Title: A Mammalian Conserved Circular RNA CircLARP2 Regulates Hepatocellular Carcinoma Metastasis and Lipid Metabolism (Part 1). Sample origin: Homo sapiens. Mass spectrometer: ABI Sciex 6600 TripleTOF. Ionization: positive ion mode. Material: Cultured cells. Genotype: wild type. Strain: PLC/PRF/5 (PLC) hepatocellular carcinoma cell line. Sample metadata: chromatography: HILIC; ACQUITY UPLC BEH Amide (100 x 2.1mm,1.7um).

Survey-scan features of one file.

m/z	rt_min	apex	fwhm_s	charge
536.165	1.66	1.8e3	16	-
111.054	1.67	1.2e4	70	1
372.291	1.67	4.5e3	33	-
272.294	1.67	2.8e3	7	-
529.526	1.67	1.9e3	12	-
145.075	1.68	7.0e3	81	1
457.473	1.68	3.0e3	7	-
84.044	1.69	4.7e3	15	-
359.134	1.71	3.0e3	16	-
161.092	1.72	1.3e4	14	-
242.283	1.73	5.0e3	6	1
125.070	1.74	2.8e3	56	-
272.185	1.74	2.2e3	7	-
241.085	1.74	2.0e3	37	-
221.092	1.75	3.7e3	31	1
267.144	1.76	9.1e3	21	1
330.245	1.76	6.7e3	25	1
244.263	1.77	6.6e3	6	1
148.038	1.79	5.2e3	95	1
459.278	1.79	4.0e3	16	1
284.332	1.79	1.9e3	13	-
241.083	1.79	1.9e3	5	-
310.309	1.80	1.9e3	39	-
214.252	1.81	5.9e3	5	1
221.091	1.82	3.5e3	31	-
316.229	1.82	2.5e3	26	-
350.289	1.82	2.2e3	6	1
132.044	1.84	4.1e3	38	-
246.204	1.85	3.3e3	16	1
217.105	1.85	1.8e3	61	-
203.182	1.87	3.4e3	15	-
348.310	1.87	1.9e3	7	-
300.289	1.88	7.3e3	8	1
368.423	1.88	2.0e3	7	1
244.190	1.90	5.8e3	10	1
208.168	1.90	2.3e3	10	-
266.170	1.91	6.1e3	10	-
219.094	1.91	1.9e3	31	-
304.299	1.92	3.8e3	5	1
280.262	1.92	3.2e3	12	1
503.303	1.92	2.1e3	13	1
312.361	1.95	6.1e3	5	1
172.086	1.95	1.8e3	48	-
284.330	1.97	1.1e4	5	1
429.312	1.97	2.9e3	25	-
285.331	1.97	2.3e3	5	-
288.198	1.97	2.3e3	23	-
490.457	1.98	2.3e3	4	1
254.248	1.98	1.8e3	15	-
501.496	2.01	2.7e3	5	-
675.539	2.01	2.1e3	39	1
744.585	2.02	4.0e3	14	-
772.582	2.02	2.3e3	27	-
175.085	2.03	9.7e3	62	-
413.280	2.03	2.1e3	26	1
401.281	2.05	2.7e3	15	-
146.060	2.05	2.1e3	20	-
768.580	2.05	2.1e3	19	-
298.346	2.05	2.0e3	5	-
564.356	2.06	1.1e4	10	1
400.340	2.07	6.9e3	22	-
746.570	2.07	5.6e3	17	1
212.118	2.08	3.2e3	9	-
124.086	2.10	7.4e3	53	-
208.118	2.10	3.0e3	23	-
260.166	2.10	2.7e3	25	1
162.065	2.10	1.9e3	42	-
195.075	2.10	1.9e3	10	-
387.266	2.11	1.0e4	13	1
81.044	2.11	2.6e3	60	-
309.324	2.12	5.1e3	4	-
292.178	2.12	1.9e3	6	-
730.535	2.13	3.3e3	16	-
194.066	2.13	1.8e3	14	-
704.526	2.15	3.3e3	8	1
281.294	2.16	1.2e4	5	1
256.297	2.16	6.7e3	5	1
144.174	2.16	4.9e3	8	-
704.516	2.16	3.5e3	7	1
398.323	2.16	2.5e3	14	-
608.384	2.17	7.4e3	10	1
256.300	2.17	6.6e3	7	1
707.538	2.17	2.7e3	14	-
678.504	2.17	2.1e3	12	-
240.107	2.17	2.0e3	10	-
212.163	2.17	1.9e3	9	-
288.251	2.17	1.8e3	7	-
369.135	2.18	3.3e3	10	-
247.154	2.18	2.6e3	22	-
236.077	2.18	2.4e3	13	-
282.119	2.18	2.2e3	11	-
362.324	2.18	2.2e3	7	1
312.325	2.20	9.0e3	5	1
228.267	2.21	9.6e3	5	1
368.134	2.22	9.9e3	17	-
160.042	2.22	9.0e3	14	1
335.104	2.22	8.0e3	11	1
357.086	2.22	6.9e3	11	1
389.112	2.22	6.4e3	15	1
176.070	2.22	6.3e3	13	-
704.574	2.22	4.1e3	62	-
369.130	2.22	2.9e3	22	1
405.086	2.22	2.2e3	12	1
373.060	2.22	2.1e3	8	-
272.293	2.26	5.6e3	4	1
270.314	2.27	1.4e4	4	1
200.237	2.27	1.1e4	4	1
652.407	2.27	4.5e3	10	1
334.293	2.28	9.1e3	6	1
279.158	2.28	1.8e3	24	-
816.586	2.30	5.0e3	6	1
812.552	2.30	2.3e3	6	1
790.572	2.31	1.5e4	5	1
242.283	2.31	1.4e4	4	1
818.601	2.31	8.2e3	5	1
814.572	2.31	2.5e3	5	1
222.095	2.31	1.8e3	9	-
832.579	2.32	1.1e4	4	1
244.262	2.32	7.7e3	4	-
820.612	2.32	4.0e3	7	1
258.106	2.32	3.4e3	10	1
317.187	2.32	2.7e3	23	-
766.568	2.33	1.1e4	6	1
794.600	2.33	1.1e4	7	1
834.594	2.33	7.3e3	6	1
480.341	2.33	3.2e3	14	1
828.545	2.33	2.8e3	5	1
830.559	2.33	2.8e3	7	1
764.551	2.33	2.3e3	6	1
126.065	2.33	2.3e3	10	-
372.309	2.35	6.0e3	12	1
214.250	2.35	4.0e3	4	-
804.548	2.35	3.4e3	5	1
235.117	2.35	3.1e3	10	-
774.542	2.35	2.9e3	4	-
768.583	2.36	1.4e4	6	1
770.601	2.36	1.1e4	6	1
748.522	2.36	1.0e4	4	1
812.613	2.36	7.0e3	5	1
750.538	2.36	4.1e3	6	1
836.607	2.36	3.6e3	6	1
385.271	2.36	3.1e3	5	1
776.552	2.36	2.6e3	6	1
229.536	2.36	2.1e3	4	-
814.627	2.37	8.8e3	6	1
742.569	2.37	6.7e3	6	1
824.552	2.37	5.5e3	5	1
800.609	2.37	4.0e3	6	1
696.432	2.37	3.7e3	8	1
724.522	2.37	3.5e3	7	-
778.533	2.37	2.1e3	5	1
716.552	2.38	1.6e4	5	1
568.336	2.38	2.2e3	7	-
364.258	2.38	2.1e3	6	1
801.611	2.39	2.2e3	7	-
774.597	2.40	1.0e4	6	1
796.524	2.40	3.6e3	9	1
780.547	2.41	1.5e4	8	1
756.548	2.41	8.7e3	7	1
282.189	2.41	6.6e3	5	1
186.220	2.41	6.1e3	3	-
303.173	2.43	1.1e4	28	1
798.537	2.43	8.4e3	13	1
690.540	2.43	6.6e3	5	1
748.573	2.43	6.2e3	4	-
625.513	2.43	3.2e3	8	1
636.423	2.43	2.3e3	4	-
758.220	2.43	2.1e3	6	1
316.309	2.44	3.0e3	7	2
627.531	2.44	2.6e3	35	1
740.460	2.44	2.4e3	9	1
74.096	2.44	2.0e3	10	-
770.505	2.45	7.0e3	7	1
752.518	2.45	2.5e3	5	1
702.538	2.45	1.9e3	10	-
720.554	2.46	8.1e3	5	1
631.603	2.46	2.2e3	6	1
728.517	2.47	8.4e3	5	1
369.345	2.47	4.0e3	3	1
742.532	2.47	3.1e3	6	1
740.520	2.47	3.1e3	7	-
568.337	2.47	2.2e3	7	-
603.530	2.48	6.2e3	7	1
524.365	2.48	3.9e3	11	1
575.499	2.48	3.7e3	6	1
726.505	2.48	3.6e3	5	1
693.521	2.48	2.0e3	5	-
258.108	2.48	1.9e3	8	-
290.140	2.49	5.4e3	9	1
317.314	2.49	2.7e3	4	-
157.076	2.49	2.2e3	18	-
577.516	2.51	3.8e3	7	1
700.486	2.51	3.2e3	5	1
274.272	2.51	2.6e3	18	-
155.153	2.52	6.3e3	4	1
549.484	2.52	2.2e3	7	1
690.503	2.52	2.0e3	4	-
367.130	2.53	1.3e4	7	-
544.335	2.53	7.4e3	12	1
218.211	2.53	1.9e3	4	-
